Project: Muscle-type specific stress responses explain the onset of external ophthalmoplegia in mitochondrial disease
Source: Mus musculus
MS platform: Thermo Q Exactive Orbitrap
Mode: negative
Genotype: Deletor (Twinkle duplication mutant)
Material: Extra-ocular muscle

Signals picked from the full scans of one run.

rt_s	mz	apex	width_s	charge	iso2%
134	641.575	2.6e6	13	1	-
134	243.196	2.4e6	15	-	-
134	341.270	1.9e6	16	-	-
134	213.186	1.8e6	12	-	-
134	257.212	1.5e6	19	-	-
134	255.271	1.2e6	17	-	-
134	301.238	1.2e6	19	-	-
134	327.218	9.0e5	19	-	-
136	315.254	4.4e6	13	1	-
136	585.511	3.4e6	12	1	-
136	236.105	3.2e6	12	-	-
136	199.170	2.2e6	13	-	-
136	267.233	2.0e6	13	-	-
136	309.171	1.9e6	10	-	-
137	283.192	2.3e6	10	-	-
137	227.165	2.2e6	12	-	-
137	221.155	2.0e6	14	-	-
137	239.060	1.4e6	24	-	-
137	177.139	1.0e6	12	-	-
137	201.150	9.1e5	8	-	-
137	309.207	8.2e5	12	-	-
137	185.155	6.0e5	14	-	-
138	313.239	4.5e6	21	1	-
138	241.181	3.5e6	12	-	-
138	435.251	3.3e6	16	-	-
138	336.327	2.6e6	22	-	-
138	193.090	1.6e6	8	-	-
138	170.131	1.5e6	10	-	-
138	225.186	5.4e5	8	-	-
139	401.291	4.2e6	20	1	-
139	327.254	1.8e6	20	-	-
139	285.207	1.8e6	14	-	-
139	371.281	1.8e6	16	-	-
139	217.053	1.4e6	9	-	-
139	255.160	9.7e5	14	-	-
139	388.299	9.5e5	9	-	-
139	253.145	9.2e5	10	-	-
139	427.307	8.9e5	13	-	-
139	443.302	8.8e5	15	-	-
140	418.318	2.4e6	29	1	-
140	163.124	2.4e6	12	-	-
140	171.139	1.6e6	15	-	-
140	269.176	1.3e6	10	-	-
140	257.176	7.6e5	14	-	-
140	299.252	4.6e5	7	-	-
141	268.068	2.0e6	13	-	-
141	373.260	1.5e6	16	-	-
141	215.129	6.6e5	7	-	-
143	329.270	4.6e6	22	1	-
143	390.286	1.9e6	22	-	-
143	209.095	1.1e6	5	-	-
143	241.145	1.1e6	12	-	-
143	337.331	8.6e5	22	-	-
143	243.160	8.2e5	9	-	-
143	351.218	6.4e5	7	-	-
143	271.191	6.2e5	10	-	-
143	442.972	5.6e5	5	-	-
144	156.116	4.8e6	12	2	-
144	213.150	2.6e6	12	-	-
144	287.223	1.4e6	23	-	-
144	373.296	9.3e5	14	-	-
144	233.430	4.9e5	10	-	-
145	283.140	6.2e5	19	-	-
145	357.265	6.2e5	15	-	-
145	91.040	5.9e5	19	-	-
145	115.077	3.9e5	10	-	-
146	199.134	2.4e6	12	-	-
146	329.234	1.2e6	27	-	-
146	257.139	9.8e5	9	-	-
146	619.291	4.3e5	8	-	-
146	205.160	3.8e5	17	-	-
147	149.108	3.1e6	6	-	-
147	201.113	2.8e6	12	-	-
147	283.281	1.1e6	12	-	-
147	185.137	8.2e5	14	-	-
147	461.312	7.3e5	13	-	-
147	170.113	7.1e5	12	-	-
147	243.233	4.4e5	16	-	-
147	311.169	3.3e5	5	-	-
148	171.121	8.2e5	19	-	-
148	173.118	8.0e5	13	-	-
148	524.278	7.8e5	16	-	-
148	225.113	6.6e5	14	-	-
148	341.234	5.7e5	10	-	-
148	59.985	4.0e5	15	-	-
150	60.995	4.0e6	7	-	-
150	299.223	2.0e6	12	1	-
150	215.165	1.1e6	13	-	-
150	227.129	1.1e6	13	-	-
150	178.129	6.4e5	12	-	-
150	321.044	5.3e5	10	-	-
151	143.108	3.4e6	15	-	-
151	255.339	1.2e6	10	-	-
151	149.609	7.2e5	9	-	-
151	257.248	3.8e5	10	-	-
151	163.061	3.0e5	7	-	-
152	343.213	4.4e5	12	-	-
152	200.129	4.0e5	6	-	-
153	94.981	6.4e5	22	-	-
154	185.118	2.5e6	10	1	-
154	315.145	6.8e5	16	-	-
155	242.176	4.3e6	10	1	-
155	201.150	1.1e6	12	-	-
155	142.602	8.6e5	10	-	-
156	142.100	5.0e6	8	-	-
156	163.105	7.7e5	12	-	-
156	478.294	6.0e5	23	-	-
156	141.092	4.7e5	20	-	-
156	80.965	3.8e5	22	-	-
156	249.171	3.8e5	13	-	-
158	285.207	2.0e6	10	1	-
158	286.079	8.1e5	14	-	-
158	144.111	2.4e5	14	-	-
159	129.092	2.3e6	10	-	-
159	164.113	1.1e6	9	-	-
159	255.344	5.8e5	8	-	-
159	268.203	5.6e5	10	-	-
159	217.108	5.1e5	12	-	-
159	452.278	3.7e5	20	-	-
159	91.648	1.7e5	10	-	-
160	153.019	8.5e5	15	-	-
160	187.007	4.3e5	13	-	-
161	213.113	7.1e5	20	-	-
161	253.181	2.9e5	13	-	-
162	59.014	1.6e6	27	-	-
162	170.119	5.4e5	19	-	-
163	288.254	1.3e6	16	-	-
163	175.098	6.8e5	14	-	-
163	317.161	5.0e5	16	-	-
163	286.239	3.7e5	9	-	-
163	167.071	3.7e5	24	-	-
163	154.087	2.4e5	22	-	-
165	228.161	4.9e5	16	-	-
165	154.064	2.9e5	5	-	-
166	179.071	4.6e6	10	1	-
166	171.103	4.3e6	15	1	-
166	187.134	9.7e5	12	-	-
166	139.077	2.8e5	9	-	-
167	195.066	4.0e5	9	-	-
167	199.061	3.9e5	7	-	-
167	418.245	3.9e5	16	-	-
168	183.103	2.4e6	17	-	-
168	271.191	2.1e6	12	1	-
168	135.594	9.3e5	8	-	-
168	297.171	7.0e5	9	-	-
168	260.223	5.9e5	12	-	-
168	156.097	5.5e5	17	-	-
168	514.284	4.1e5	16	-	-
168	87.009	3.9e5	7	-	-
168	243.179	2.2e5	7	-	-
168	83.014	1.8e5	7	-	-
169	135.092	5.7e6	8	-	-
169	61.006	5.6e6	5	-	-
169	300.182	2.0e6	10	1	-
169	341.161	6.2e5	10	-	-
169	159.085	2.7e5	8	-	-
169	156.103	2.4e5	8	-	-
169	249.171	2.4e5	5	-	-
170	145.123	6.3e5	12	-	-
170	169.123	5.0e5	21	-	-
170	291.137	2.9e5	10	-	-
170	165.056	2.8e5	13	-	-
170	151.076	2.1e5	12	-	-
172	121.030	4.3e6	10	-	-
172	59.997	1.8e5	7	-	-
172	99.046	1.5e5	10	-	-
173	112.986	1.0e6	12	-	-
173	315.218	4.1e5	12	-	-
173	165.092	3.6e5	15	-	-
173	313.202	3.6e5	9	-	-
173	213.077	3.3e5	20	-	-
173	212.093	3.0e5	8	-	-
173	258.207	3.0e5	6	-	-
173	72.009	2.3e5	15	-	-
173	155.035	2.1e5	7	-	-
174	172.991	1.4e6	9	-	-
174	149.061	3.7e5	10	-	-
174	201.077	3.4e5	14	-	-
175	61.006	5.7e6	6	-	-
175	62.997	5.5e6	7	-	-
175	232.192	1.1e6	6	-	-
175	254.116	8.6e5	7	-	-
175	168.030	6.5e5	7	-	-
175	120.067	5.0e5	7	-	-
175	237.134	4.9e5	7	-	-
175	202.109	4.8e5	6	-	-
175	214.145	3.9e5	6	-	-
175	197.082	3.9e5	29	-	-
175	243.124	3.5e5	20	-	-
175	118.904	3.2e5	5	-	-
175	245.139	2.4e5	8	-	-
176	151.040	4.9e6	6	1	-
176	157.087	3.8e6	7	-	-
176	190.145	3.3e6	8	1	-
176	181.087	2.0e6	7	1	-
176	173.118	1.7e6	5	-	-
176	187.098	1.4e6	14	-	-
176	237.124	1.0e6	6	-	-
176	157.105	9.2e5	9	-	-
176	301.202	7.9e5	12	-	-
176	215.093	5.9e5	6	-	-
176	299.187	5.7e5	8	-	-
176	135.074	5.6e5	5	-	-
176	407.281	5.4e5	6	-	-
176	203.093	5.2e5	7	-	-
176	137.024	4.6e5	6	-	-
176	206.082	4.2e5	5	-	-
176	163.061	4.1e5	8	-	-
176	125.061	3.9e5	9	-	-
176	231.124	2.6e5	6	-	-
176	71.014	2.4e5	7	-	-
176	93.035	1.8e5	8	-	-
176	343.213	1.5e5	6	-	-
176	116.072	1.3e5	9	-	-
177	243.160	3.8e6	6	1	-
177	143.071	3.2e6	6	-	-
177	169.087	3.0e6	6	1	-
177	186.114	2.8e6	6	-	-
177	257.176	2.7e6	6	-	-
177	185.082	2.5e6	6	-	-
177	129.056	2.5e6	17	-	-
177	131.071	2.3e6	6	-	-
177	199.098	2.2e6	14	-	-
177	229.145	1.9e6	6	-	-
177	114.069	1.8e6	5	-	-
177	171.066	1.7e6	6	-	-
177	60.998	1.6e6	14	-	-
177	264.137	1.6e6	6	-	-
177	150.097	1.5e6	6	-	-
177	159.103	1.4e6	9	-	-
177	145.087	1.3e6	12	-	-
177	161.118	1.2e6	6	-	-
177	178.051	9.8e5	5	-	-
177	136.082	9.7e5	5	-	-
177	287.186	9.5e5	6	-	-
177	143.090	9.4e5	6	-	-
177	121.578	9.2e5	6	-	-
177	149.090	9.0e5	6	-	-
177	173.082	8.2e5	6	-	-
177	128.586	8.0e5	5	-	-
177	273.171	7.9e5	8	-	-
177	245.151	7.7e5	3	-	-
177	127.077	6.9e5	6	-	-
177	159.066	6.8e5	8	-	-
177	172.098	6.1e5	6	-	-
177	259.155	4.9e5	7	-	-
177	157.051	4.9e5	13	-	-
177	155.071	4.2e5	6	-	-
177	271.155	3.8e5	5	-	-
177	136.017	3.6e5	6	-	-
177	101.025	2.0e5	7	-	-
179	91.022	2.2e6	43	-	-
179	117.056	1.0e6	6	-	-
179	101.061	9.2e5	9	-	-
179	60.981	8.2e5	7	-	-
179	182.979	8.2e5	15	-	-
179	115.040	4.4e5	7	-	-
179	145.051	4.0e5	5	-	-
180	59.014	1.5e6	133	-	-
180	147.066	3.1e5	10	-	-
181	85.030	6.0e5	13	-	-
181	57.034	3.0e5	19	-	-
182	149.001	4.1e6	6	-	-
182	107.061	2.9e5	8	-	-
182	59.997	2.8e5	52	-	-
183	215.129	6.8e5	9	-	-
183	169.098	2.5e5	27	-	-
184	86.025	3.4e5	9	-	-
184	91.649	1.9e5	13	-	-
186	89.025	4.4e6	7	-	-
187	166.054	1.2e6	44	-	-
190	159.066	2.6e5	13	-	-
191	112.052	7.9e5	90	-	-
191	215.093	1.6e5	8	-	-
194	96.970	3.1e5	22	-	-
195	89.025	4.8e6	7	1	-
195	218.103	8.1e5	11	-	-
195	60.010	5.9e5	7	-	-
196	59.997	2.5e5	30	-	-
198	102.056	3.0e5	40	-	-
200	101.025	2.0e5	8	-	-
200	91.649	1.5e5	9	-	-
203	60.010	5.2e5	9	-	-
203	116.072	2.8e5	42	-	-
204	188.986	2.0e6	30	-	-
204	84.009	7.0e5	68	-	-
204	128.084	3.7e5	9	-	-
204	185.082	3.2e5	21	-	-
205	61.005	5.3e6	9	-	-
205	60.998	2.0e6	18	-	-
207	72.009	2.0e5	13	-	-
209	150.004	2.4e5	14	-	-
210	179.012	9.4e5	39	-	-
210	147.066	3.5e5	21	-	-
210	57.034	2.5e5	14	-	-
211	75.026	1.2e6	18	-	-
212	149.001	4.4e6	36	-	-
215	199.170	1.9e5	57	-	-
216	74.991	1.5e6	7	-	-
216	242.007	2.6e5	8	-	-
216	62.013	1.8e5	8	-	-
217	77.013	1.5e6	38	-	-
218	158.925	2.7e5	22	-	-
219	61.005	3.6e6	6	-	-
221	60.981	3.8e6	5	-	-
221	75.026	1.4e6	12	-	-
222	76.012	4.7e6	39	-	-
222	59.985	6.0e5	46	-	-
222	88.041	4.5e5	54	-	-
222	241.217	3.3e5	16	-	-
223	135.066	9.2e5	78	-	-
223	86.025	2.2e5	49	-	-
224	60.980	3.7e6	7	-	-
226	60.995	2.6e6	5	-	-
226	89.061	1.8e6	53	-	-
228	72.009	1.9e5	41	-	-
228	91.649	1.6e5	30	-	-
229	131.071	1.9e5	14	-	-
229	239.140	1.9e5	32	-	-
230	61.997	5.6e6	5	-	-
232	147.066	1.3e5	9	-	-
236	61.006	3.9e6	8	-	-
236	75.026	1.1e6	6	-	-
236	165.041	1.8e5	18	-	-
236	116.929	1.6e5	9	-	-
238	171.139	2.1e5	26	-	-
239	75.027	6.4e5	11	-	-
239	101.025	1.4e5	12	-	-
241	239.060	1.8e5	14	-	-
242	121.041	2.5e6	25	-	-
242	60.981	1.6e6	5	-	-
244	178.018	3.4e5	9	-	-
245	60.988	1.2e6	12	-	-
245	126.936	1.1e6	5	-	-
245	241.073	4.1e5	9	-	-
245	168.964	2.0e5	12	-	-
246	128.084	3.2e6	6	-	-
246	143.071	2.2e6	6	-	-
246	150.097	1.9e6	5	-	-
246	237.125	1.6e6	7	1	-
246	121.578	1.5e6	5	-	-
246	142.082	1.4e6	3	-	-
246	185.082	7.5e5	6	-	-
246	285.171	6.3e5	5	-	-
246	201.113	6.2e5	6	-	-
246	245.151	6.0e5	5	-	-
246	231.135	5.7e5	5	-	-
246	131.071	4.8e5	6	-	-
246	158.082	4.7e5	6	-	-
246	192.067	4.1e5	5	-	-
246	157.087	4.0e5	8	-	-
246	407.281	3.6e5	5	-	-
246	215.092	3.5e5	5	-	-
246	114.937	3.3e5	7	-	-
246	169.087	2.8e5	9	-	-
246	143.591	2.8e5	5	-	-
248	243.160	4.9e6	5	1	-
248	117.056	4.6e6	6	-	-
248	178.051	3.8e6	5	1	-
248	128.933	3.1e6	5	-	-
248	133.087	2.1e6	5	-	-
248	171.066	1.9e6	6	-	-
248	174.023	1.9e6	6	-	-
248	143.090	1.8e6	5	-	-
248	157.051	1.6e6	6	-	-
248	145.087	1.6e6	5	-	-
248	188.002	1.4e6	5	-	-
248	159.103	1.4e6	6	-	-
248	87.045	1.3e6	6	-	-
248	151.040	1.2e6	6	-	-
248	125.036	1.2e6	6	-	-
248	257.176	1.1e6	6	-	-
248	287.186	1.0e6	5	-	-
248	124.991	8.8e5	5	-	-
248	159.066	8.4e5	5	-	-
248	136.082	8.3e5	7	-	-
248	188.072	8.2e5	5	-	-
248	99.009	7.8e5	5	-	-
248	135.074	7.8e5	5	-	-
248	233.103	7.8e5	5	-	-
248	176.039	7.3e5	5	-	-
248	134.047	7.1e5	6	-	-
248	199.098	7.0e5	6	-	-
248	208.074	7.0e5	5	-	-
248	187.098	6.8e5	5	-	-
248	171.103	6.3e5	5	-	-
248	301.202	6.2e5	5	-	-
248	145.051	6.1e5	6	-	-
248	147.066	6.1e5	5	-	-
248	113.061	5.8e5	5	-	-
248	84.943	5.6e5	3	-	-
248	127.077	5.4e5	5	-	-
248	77.040	5.2e5	5	-	-
248	201.077	5.1e5	5	-	-
248	173.082	5.1e5	9	-	-
248	227.140	5.0e5	5	-	-
248	173.046	5.0e5	6	-	-
248	133.051	4.9e5	7	-	-
248	271.155	4.8e5	6	-	-
248	241.083	4.7e5	5	-	-
